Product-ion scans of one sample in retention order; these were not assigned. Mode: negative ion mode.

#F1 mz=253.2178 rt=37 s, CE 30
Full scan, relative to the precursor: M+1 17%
intense [above 20% of base peak]:
253.2173

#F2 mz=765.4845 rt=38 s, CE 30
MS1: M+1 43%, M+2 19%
intense [above 20% of base peak]:
765.4863

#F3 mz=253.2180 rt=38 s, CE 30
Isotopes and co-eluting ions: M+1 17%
intense [above 20% of base peak]:
253.2181

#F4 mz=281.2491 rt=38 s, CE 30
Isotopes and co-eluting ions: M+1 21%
intense [above 20% of base peak]:
281.2479
faint [below 5%]:
279.2297

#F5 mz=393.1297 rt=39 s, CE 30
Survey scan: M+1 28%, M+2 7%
intense [above 20% of base peak]:
166.0160 / 142.0529 / 122.0248 / 84.0104 / 260.0980 / 180.0713 / 143.0549 / 139.0281 / 168.0669 / 323.1160 / 230.0803 / 322.1320
moderate [5-20%]:
42.0000 / 220.1082 / 208.0688 / 274.0696 / 212.0543 / 233.0791

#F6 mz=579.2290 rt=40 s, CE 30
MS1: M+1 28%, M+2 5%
intense [above 20% of base peak]:
126.0562 / 251.1035
moderate [5-20%]:
376.1541
faint [below 5%]:
275.1995 / 161.0716

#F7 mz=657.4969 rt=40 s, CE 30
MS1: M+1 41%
intense [above 20% of base peak]:
657.5005
faint [below 5%]:
140.0131

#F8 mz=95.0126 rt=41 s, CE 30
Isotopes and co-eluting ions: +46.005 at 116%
intense [above 20% of base peak]:
76.9709
moderate [5-20%]:
59.9690
faint [below 5%]:
75.9642 / 41.0049

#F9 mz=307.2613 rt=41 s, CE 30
intense [above 20% of base peak]:
307.2655 / 165.0927 / 157.0394
moderate [5-20%]:
139.0237 / 182.0485 / 65.9993 / 201.0359 / 174.0228 / 141.0920 / 108.0100 / 161.0643 / 155.0275 / 61.9897 / 44.9978 / 172.0385 / 156.0347
faint [below 5%]:
124.0044 / 59.0190

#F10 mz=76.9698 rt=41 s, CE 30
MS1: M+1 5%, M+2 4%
intense [above 20% of base peak]:
59.9684 / 76.9706

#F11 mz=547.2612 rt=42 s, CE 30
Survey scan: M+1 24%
intense [above 20% of base peak]:
251.1996 / 126.0573 / 331.2603
moderate [5-20%]:
253.0898 / 251.1042 / 532.1953 / 291.1300
faint [below 5%]:
279.1323 / 112.0409 / 66.0010 / 250.1985 / 111.0079 / 99.0076 / 288.1721 / 250.1797 / 156.0664

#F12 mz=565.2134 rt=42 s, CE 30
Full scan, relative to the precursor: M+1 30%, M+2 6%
intense [above 20% of base peak]:
126.0560 / 251.1039
moderate [5-20%]:
376.1505

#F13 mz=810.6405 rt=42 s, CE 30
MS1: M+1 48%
intense [above 20% of base peak]:
810.6462
moderate [5-20%]:
750.5582 / 630.5842
faint [below 5%]:
753.5667 / 751.5309 / 736.4884 / 648.6057 / 766.5653 / 736.5594 / 707.4879 / 179.0553 / 119.0349 / 808.0753 / 778.5200 / 71.0163

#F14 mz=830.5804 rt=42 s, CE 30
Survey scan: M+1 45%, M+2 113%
intense [above 20% of base peak]:
756.5889 / 830.5843 / 780.5927 / 768.5981
moderate [5-20%]:
709.5200 / 810.6579 / 61.9888 / 710.5201 / 755.5640 / 709.5005 / 753.5745 / 756.5354 / 753.5491
faint [below 5%]:
778.5834 / 275.1931 / 780.6750 / 683.4941 / 812.5861

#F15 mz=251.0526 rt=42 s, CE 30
intense [above 20% of base peak]:
61.9892
faint [below 5%]:
59.0144 / 126.0545

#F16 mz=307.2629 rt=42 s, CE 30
intense [above 20% of base peak]:
307.2591 / 157.0390 / 139.0322 / 165.0929 / 65.9969
moderate [5-20%]:
156.0320 / 173.0469 / 172.0377 / 116.9296 / 199.0562 / 117.9316 / 59.0127 / 140.0354 / 243.0376 / 106.0308 / 44.9987 / 182.0400 / 101.0238

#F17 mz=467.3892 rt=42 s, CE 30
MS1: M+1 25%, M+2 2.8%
intense [above 20% of base peak]:
467.3888 / 207.1113
moderate [5-20%]:
234.1234 / 161.0694 / 255.2289 / 188.0820
faint [below 5%]:
281.2444 / 120.0087 / 112.0381 / 229.1785 / 156.0681 / 153.0343 / 305.2542 / 44.9983 / 42.0000 / 145.0119 / 143.0381 / 113.0241

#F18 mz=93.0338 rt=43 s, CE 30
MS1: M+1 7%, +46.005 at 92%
intense [above 20% of base peak]:
93.0374

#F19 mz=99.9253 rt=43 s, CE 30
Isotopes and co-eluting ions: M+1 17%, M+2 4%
intense [above 20% of base peak]:
41.9997

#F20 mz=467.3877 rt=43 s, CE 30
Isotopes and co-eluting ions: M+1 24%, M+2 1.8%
intense [above 20% of base peak]:
467.3890 / 207.1129
moderate [5-20%]:
188.0777 / 234.1222 / 161.0706 / 389.3367 / 255.2283 / 211.1715
faint [below 5%]:
126.0514 / 188.0890 / 120.0101 / 166.0480 / 281.2533 / 150.0552 / 460.2688 / 42.0031 / 156.0658 / 143.0338

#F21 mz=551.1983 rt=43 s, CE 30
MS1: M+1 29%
intense [above 20% of base peak]:
126.0557 / 251.1050
moderate [5-20%]:
255.2288 / 362.1359
faint [below 5%]:
237.0823 / 253.0914 / 315.1896 / 112.0401

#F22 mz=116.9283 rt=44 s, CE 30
intense [above 20% of base peak]:
99.9256
faint [below 5%]:
116.9294

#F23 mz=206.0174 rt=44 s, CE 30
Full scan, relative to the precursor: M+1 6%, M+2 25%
intense [above 20% of base peak]:
80.9649
moderate [5-20%]:
174.0201 / 135.0450 / 89.0133
faint [below 5%]:
42.0000 / 133.0142 / 61.9878 / 71.0145

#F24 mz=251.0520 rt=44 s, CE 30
intense [above 20% of base peak]:
61.9883
faint [below 5%]:
59.0141

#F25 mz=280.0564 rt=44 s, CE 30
intense [above 20% of base peak]:
179.0234 / 199.0007 / 153.0188 / 41.9981 / 99.0100 / 66.0004 / 150.0200 / 98.0208 / 139.9984 / 174.0067 / 148.0252 / 209.1161 / 92.0151 / 97.0302 / 138.0548 / 136.0015 / 126.0443 / 96.0139

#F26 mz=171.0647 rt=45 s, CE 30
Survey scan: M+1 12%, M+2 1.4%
intense [above 20% of base peak]:
79.9569 / 67.0189 / 137.0262 / 107.0511
moderate [5-20%]:
41.9976 / 80.9617

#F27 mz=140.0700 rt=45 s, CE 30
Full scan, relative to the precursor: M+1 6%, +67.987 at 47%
intense [above 20% of base peak]:
66.0000 / 113.9330 / 50.0065
moderate [5-20%]:
113.9443 / 67.0183

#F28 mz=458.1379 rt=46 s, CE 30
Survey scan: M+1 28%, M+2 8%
intense [above 20% of base peak]:
166.0495 / 150.0540 / 149.0349 / 120.0098 / 152.0325
moderate [5-20%]:
147.0193 / 331.2645
faint [below 5%]:
121.0403 / 401.2370 / 139.0382 / 193.0610 / 401.2532 / 136.0372 / 143.0373 / 138.0574 / 112.0385 / 121.0177 / 265.2555

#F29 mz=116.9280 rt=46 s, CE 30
intense [above 20% of base peak]:
99.9266

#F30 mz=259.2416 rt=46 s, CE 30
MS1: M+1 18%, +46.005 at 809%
intense [above 20% of base peak]:
98.9567 / 66.0000 / 44.9969 / 96.9630 / 78.9189 / 59.0155 / 98.9679

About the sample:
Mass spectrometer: ABI Sciex 6600 TripleTOF
Study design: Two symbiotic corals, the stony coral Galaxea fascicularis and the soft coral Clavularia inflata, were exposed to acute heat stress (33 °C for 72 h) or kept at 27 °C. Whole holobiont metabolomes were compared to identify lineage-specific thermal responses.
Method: HILIC, negative mode
Run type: pooled QC
Run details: chromatography: HILIC; ACQUITY UPLC BEH Amide (100 x 2.1mm,1.7um); sample source: holobiont; material: Holobiont
Data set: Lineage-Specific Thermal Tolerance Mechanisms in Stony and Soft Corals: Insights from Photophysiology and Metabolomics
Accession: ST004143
